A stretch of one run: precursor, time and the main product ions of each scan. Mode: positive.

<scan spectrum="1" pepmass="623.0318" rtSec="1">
<mz>331.954 393.971 413.977 415.973 455.987 475.994 477.989 540.006 558.016 623.032</mz>
<y>10 19 12 13 18 20 40 98 36 100</y>
</scan>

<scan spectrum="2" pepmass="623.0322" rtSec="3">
<mz>393.971 413.977 415.974 455.987 475.994 477.990 540.006 541.009 558.015 623.032</mz>
<y>20 12 13 18 25 37 97 12 36 100</y>
</scan>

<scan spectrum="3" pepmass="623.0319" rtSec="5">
<mz>331.952 393.970 413.979 415.973 455.989 475.993 477.989 540.006 558.016 623.032</mz>
<y>12 20 14 15 20 23 42 99 37 100</y>
</scan>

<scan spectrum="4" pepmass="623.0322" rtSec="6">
<mz>331.954 393.971 413.976 415.973 455.988 475.995 477.989 540.006 558.017 623.033</mz>
<y>10 19 15 12 17 21 38 96 33 100</y>
</scan>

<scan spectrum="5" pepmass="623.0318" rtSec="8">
<mz>393.971 413.977 415.971 455.987 475.993 477.990 540.006 541.011 558.017 623.032</mz>
<y>19 13 13 16 19 39 93 11 34 100</y>
</scan>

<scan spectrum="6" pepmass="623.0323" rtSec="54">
<mz>351.962 393.971 413.975 415.974 455.987 475.994 477.989 540.007 558.017 623.032</mz>
<y>10 24 15 15 18 19 33 100 34 100</y>
</scan>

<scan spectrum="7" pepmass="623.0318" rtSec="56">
<mz>331.954 393.971 413.977 415.972 455.988 475.994 477.989 540.006 558.017 623.032</mz>
<y>10 21 14 11 17 19 34 92 33 100</y>
</scan>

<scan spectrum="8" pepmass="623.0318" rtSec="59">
<mz>393.970 413.977 415.973 455.987 475.994 477.988 540.005 541.010 558.017 623.032</mz>
<y>17 11 13 18 18 37 84 10 32 100</y>
</scan>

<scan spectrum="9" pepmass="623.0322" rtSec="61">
<mz>331.954 393.971 413.976 415.974 455.986 475.993 477.989 540.006 558.016 623.032</mz>
<y>11 19 14 15 19 21 37 91 37 100</y>
</scan>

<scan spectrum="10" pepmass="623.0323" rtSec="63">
<mz>393.969 413.977 415.973 455.987 475.992 477.989 540.007 541.007 558.016 623.033</mz>
<y>15 10 12 15 19 34 82 9 32 100</y>
</scan>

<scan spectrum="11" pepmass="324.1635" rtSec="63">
<mz>70.066 112.087 178.090 183.149 200.151 210.090 213.087 244.140 272.136 273.140</mz>
<y>11 7 8 6 11 7 8 6 100 12</y>
</scan>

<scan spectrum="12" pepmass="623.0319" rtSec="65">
<mz>331.954 393.972 413.976 415.972 455.987 475.994 477.989 540.006 558.016 623.032</mz>
<y>9 14 13 14 16 18 31 93 36 100</y>
</scan>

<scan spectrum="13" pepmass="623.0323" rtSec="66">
<mz>393.971 413.976 415.973 455.989 475.993 477.989 540.006 541.008 558.017 623.033</mz>
<y>15 12 11 17 17 34 89 13 33 100</y>
</scan>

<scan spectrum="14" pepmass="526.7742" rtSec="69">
<mz>70.066 110.072 155.081 203.103 223.156 244.131 251.151 284.127 373.173 526.772</mz>
<y>15 23 21 96 24 14 16 25 100 20</y>
</scan>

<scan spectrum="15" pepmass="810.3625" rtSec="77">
<mz>268.130 357.177 438.199 454.228 455.231 456.230 624.298 625.303 626.307 810.364</mz>
<y>9 10 13 70 18 9 100 42 11 27</y>
</scan>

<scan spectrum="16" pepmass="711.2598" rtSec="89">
<mz>167.081 227.105 296.126 321.158 344.182 413.206 478.190 543.246 595.273 613.289</mz>
<y>31 44 60 28 71 100 31 25 42 32</y>
</scan>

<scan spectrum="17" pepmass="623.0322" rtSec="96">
<mz>351.960 393.970 413.977 415.971 455.985 475.994 477.987 540.006 558.016 623.032</mz>
<y>10 17 11 12 17 18 35 83 31 100</y>
</scan>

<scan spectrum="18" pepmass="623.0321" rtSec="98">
<mz>331.954 393.970 413.978 415.975 455.988 475.994 477.990 540.006 558.017 623.033</mz>
<y>9 18 11 12 19 18 36 96 33 100</y>
</scan>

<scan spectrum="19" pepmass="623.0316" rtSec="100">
<mz>331.954 393.971 413.977 415.971 455.987 475.995 477.990 540.007 558.017 623.033</mz>
<y>8 17 10 12 13 16 32 80 28 100</y>
</scan>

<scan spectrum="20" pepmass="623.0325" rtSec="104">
<mz>393.971 413.976 415.972 455.987 475.994 477.989 540.006 541.007 558.016 623.032</mz>
<y>19 12 12 16 19 34 90 10 33 100</y>
</scan>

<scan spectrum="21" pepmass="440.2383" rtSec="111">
<mz>70.066 127.086 143.081 155.082 169.132 171.078 183.149 227.103 244.129 425.215</mz>
<y>31 70 13 100 12 17 16 12 19 21</y>
</scan>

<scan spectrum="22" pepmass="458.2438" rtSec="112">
<mz>70.067 86.098 129.101 155.080 203.103 215.140 217.117 302.167 343.167 456.255</mz>
<y>23 27 24 15 100 14 74 15 15 23</y>
</scan>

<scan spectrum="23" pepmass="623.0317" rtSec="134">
<mz>331.953 393.972 415.973 455.988 475.994 477.990 540.007 541.007 558.017 623.032</mz>
<y>14 20 13 18 24 40 94 11 38 100</y>
</scan>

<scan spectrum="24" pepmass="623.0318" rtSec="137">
<mz>331.955 393.973 413.977 415.973 455.988 475.995 477.990 540.007 558.017 623.032</mz>
<y>11 18 11 12 17 22 38 95 33 100</y>
</scan>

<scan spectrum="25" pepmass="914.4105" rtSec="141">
<mz>288.193 332.149 454.228 460.207 484.201 555.273 565.256 583.272 584.276 914.412</mz>
<y>10 53 13 8 14 22 10 61 17 100</y>
</scan>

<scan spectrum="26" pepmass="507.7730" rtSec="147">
<mz>110.071 217.119 266.125 314.172 315.175 363.179 473.225 474.211 476.263 491.236</mz>
<y>13 81 28 100 19 26 14 36 17 18</y>
</scan>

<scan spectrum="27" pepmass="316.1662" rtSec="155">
<mz>70.066 112.087 183.124 200.151 213.088 227.114 229.155 255.109 272.136 273.139</mz>
<y>13 9 11 19 14 9 6 9 100 11</y>
</scan>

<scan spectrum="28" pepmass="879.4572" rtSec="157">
<mz>155.082 357.177 454.230 455.234 511.251 512.255 523.288 693.357 721.388 879.457</mz>
<y>7 14 100 23 53 13 12 8 14 98</y>
</scan>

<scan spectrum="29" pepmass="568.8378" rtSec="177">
<mz>70.066 129.103 133.061 213.087 226.119 230.114 231.117 339.203 468.246 469.248</mz>
<y>6 6 5 12 16 100 12 10 21 6</y>
</scan>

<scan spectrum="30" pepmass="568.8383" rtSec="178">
<mz>70.066 129.102 133.061 213.087 226.118 230.114 231.117 339.203 468.246 469.249</mz>
<y>7 7 6 13 18 100 14 13 22 7</y>
</scan>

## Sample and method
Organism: Bifidobacterium longum subsp. infantis
Mass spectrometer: impact HD
Sample: treatment: no compound mix (control); strain: ATCC 15697; setting: anaerobic; time: 48 h; material: bacterial culture; medium: diluted BHI; extract: methanol-water (1:1)
Data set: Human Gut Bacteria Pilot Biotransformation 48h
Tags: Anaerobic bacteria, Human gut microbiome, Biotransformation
